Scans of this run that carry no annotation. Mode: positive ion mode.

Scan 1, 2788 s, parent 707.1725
164.9406 (20), 196.0906 (19), 217.1161 (19), 223.0628 (22), 224.0682 (21), 226.0454 (20), 226.9533 (117), 227.9556 (95), 228.9485 (23), 233.0282 (25), 241.0331 (21), 294.9443 (24), 300.0599 (20), 355.0625 (40), 356.0739 (35), 357.0614 (33), 372.1072 (21), 378.9099 (31), 430.9275 (34), 435.1669 (20), 465.2053 (20), 512.5226 (20), 639.5070 (21), 641.4654 (25), 642.4872 (48), 705.1295 (30), 705.5197 (28), 707.1716 (999)

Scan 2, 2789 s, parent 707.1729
148.0690 (32), 158.9669 (85), 203.1813 (34), 226.9533 (268), 227.9554 (55), 228.9590 (49), 242.9227 (34), 243.9497 (62), 287.0043 (35), 295.9403 (30), 297.0022 (37), 300.0632 (30), 313.1818 (44), 352.1850 (30), 355.0751 (58), 356.0683 (38), 357.0646 (79), 359.0731 (30), 360.0282 (47), 361.0275 (46), 362.9265 (49), 363.9538 (30), 378.8943 (38), 430.9160 (52), 437.1881 (44), 641.4893 (50), 642.4796 (38), 707.1727 (999)

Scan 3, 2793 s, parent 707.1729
129.9883 (40), 181.0834 (38), 226.9532 (472), 227.9569 (63), 228.9559 (71), 232.9005 (40), 288.1897 (38), 297.0876 (40), 299.0834 (44), 326.1893 (40), 341.0167 (38), 356.0714 (57), 357.0560 (38), 358.0712 (65), 359.0691 (40), 362.9275 (85), 363.9363 (101), 365.1381 (46), 369.1766 (38), 372.1089 (65), 374.1144 (36), 397.2875 (40), 498.9018 (38), 634.6382 (38), 641.4815 (75), 704.7964 (38), 705.1326 (63), 707.1710 (999)

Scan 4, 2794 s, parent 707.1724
158.9646 (170), 226.9522 (344), 227.9564 (48), 228.9843 (43), 242.9261 (54), 294.9398 (43), 295.9405 (45), 296.9420 (36), 299.0752 (68), 357.0710 (43), 358.0938 (50), 363.9321 (45), 430.9129 (39), 596.4158 (45), 641.4822 (45), 642.4738 (32), 643.0258 (48), 698.6651 (52), 705.1400 (93), 705.2018 (29), 705.4816 (36), 707.1704 (999)

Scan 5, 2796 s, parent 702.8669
158.9637 (210), 226.9528 (999), 227.9550 (54), 228.9588 (54), 294.9408 (211), 355.0724 (40), 357.0699 (44), 362.9296 (126), 430.9125 (58)

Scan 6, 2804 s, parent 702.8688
158.9650 (203), 226.9517 (999), 227.9545 (56), 294.9403 (224), 295.9490 (65), 362.9236 (278), 430.9130 (98)

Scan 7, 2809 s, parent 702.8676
90.9784 (40), 158.9634 (222), 226.9517 (999), 227.9577 (61), 294.9379 (180), 362.9265 (338), 430.9117 (73)

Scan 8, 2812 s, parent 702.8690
158.9639 (271), 226.9520 (999), 227.9603 (82), 228.9614 (58), 294.9392 (263), 362.9266 (247), 430.9112 (109), 431.9196 (42), 498.9022 (47)

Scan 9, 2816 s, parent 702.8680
158.9647 (172), 226.9526 (999), 227.9563 (87), 228.9551 (47), 294.9400 (109), 362.9296 (168), 430.9184 (44)

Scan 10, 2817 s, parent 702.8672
158.9654 (180), 226.9533 (999), 228.9558 (67), 294.9424 (201), 362.9283 (159), 430.9158 (75), 498.9010 (56)

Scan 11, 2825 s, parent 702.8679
158.9643 (286), 159.9684 (49), 226.9525 (999), 227.9586 (61), 294.9394 (247), 362.9275 (150), 363.9232 (50), 430.9140 (64), 700.6478 (40)

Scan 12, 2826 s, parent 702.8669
158.9666 (214), 226.9532 (999), 227.9556 (63), 294.9395 (179), 296.9919 (50), 362.9292 (306), 430.9199 (77)

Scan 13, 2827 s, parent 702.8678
158.9654 (116), 226.9536 (999), 227.9561 (54), 294.9424 (276), 362.9290 (228), 430.9160 (55)

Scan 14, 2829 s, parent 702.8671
158.9653 (216), 226.9535 (999), 227.9564 (71), 294.9405 (162), 362.9298 (279), 430.9137 (86)

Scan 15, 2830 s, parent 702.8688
158.9655 (154), 226.9532 (999), 228.9601 (62), 294.9420 (253), 362.9309 (247), 371.1747 (41), 430.9167 (75)

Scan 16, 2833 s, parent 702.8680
158.9657 (178), 226.9538 (999), 227.9594 (69), 228.9634 (49), 294.9415 (172), 362.9278 (162), 430.9180 (102)

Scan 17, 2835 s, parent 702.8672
158.9657 (225), 226.9528 (999), 227.9581 (44), 294.9425 (190), 362.9308 (120), 430.9208 (88)

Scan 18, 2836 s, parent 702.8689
158.9654 (161), 226.9543 (999), 227.9587 (88), 294.9409 (189), 362.9309 (120), 430.9171 (98)

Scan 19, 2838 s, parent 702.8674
158.9651 (281), 226.9537 (999), 227.9587 (44), 294.9414 (200), 362.9307 (208), 430.9150 (73)

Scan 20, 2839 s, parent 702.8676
158.9656 (179), 159.9664 (44), 226.9537 (999), 228.9577 (55), 294.9417 (151), 362.9300 (254), 430.9174 (95)

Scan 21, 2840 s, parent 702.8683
158.9658 (185), 226.9539 (999), 227.9575 (42), 294.9416 (246), 362.9305 (135)

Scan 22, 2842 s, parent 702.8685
158.9663 (296), 226.9541 (999), 227.9543 (75), 294.9420 (193), 362.9299 (242), 430.9158 (67)

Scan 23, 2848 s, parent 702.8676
158.9659 (155), 226.9541 (999), 227.9574 (41), 294.9416 (170), 362.9300 (181), 363.9359 (49), 430.9171 (80)

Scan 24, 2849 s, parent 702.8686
158.9661 (233), 226.9545 (999), 227.9588 (67), 294.9421 (220), 362.9306 (208), 430.9174 (113), 498.9061 (49)

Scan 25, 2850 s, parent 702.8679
158.9657 (170), 226.9527 (999), 227.9589 (43), 228.9552 (40), 294.9414 (147), 362.9301 (311), 430.9170 (85)

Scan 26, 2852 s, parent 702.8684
158.9655 (210), 226.9535 (999), 294.9438 (90), 362.9273 (248), 430.9121 (73)

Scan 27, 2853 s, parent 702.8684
158.9654 (152), 226.9522 (999), 227.9563 (58), 294.9421 (253), 362.9280 (133), 430.9215 (67)

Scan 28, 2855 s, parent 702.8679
158.9663 (189), 226.9527 (999), 227.9547 (98), 294.9400 (151), 362.9300 (110)

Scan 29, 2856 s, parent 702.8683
158.9645 (255), 226.9519 (999), 227.9559 (68), 228.9568 (46), 294.9409 (177), 362.9275 (281), 430.9142 (64), 498.9074 (53)

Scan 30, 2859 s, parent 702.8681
158.9636 (189), 226.9511 (999), 227.9547 (48), 294.9387 (176), 295.9418 (67), 362.9251 (200), 430.9104 (86)

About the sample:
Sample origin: Pseudomonas aeruginosa
MS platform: maXis
Preparation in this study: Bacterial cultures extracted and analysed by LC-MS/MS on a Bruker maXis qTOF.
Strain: PAO1 phzF2 transposon mutant
Treatment: Pseudomonas quinolone signal
Genotype: phzF2 transposon insertion mutant
Project: Paeruginosa PAO1 - PhzF2 metabolomics
MassIVE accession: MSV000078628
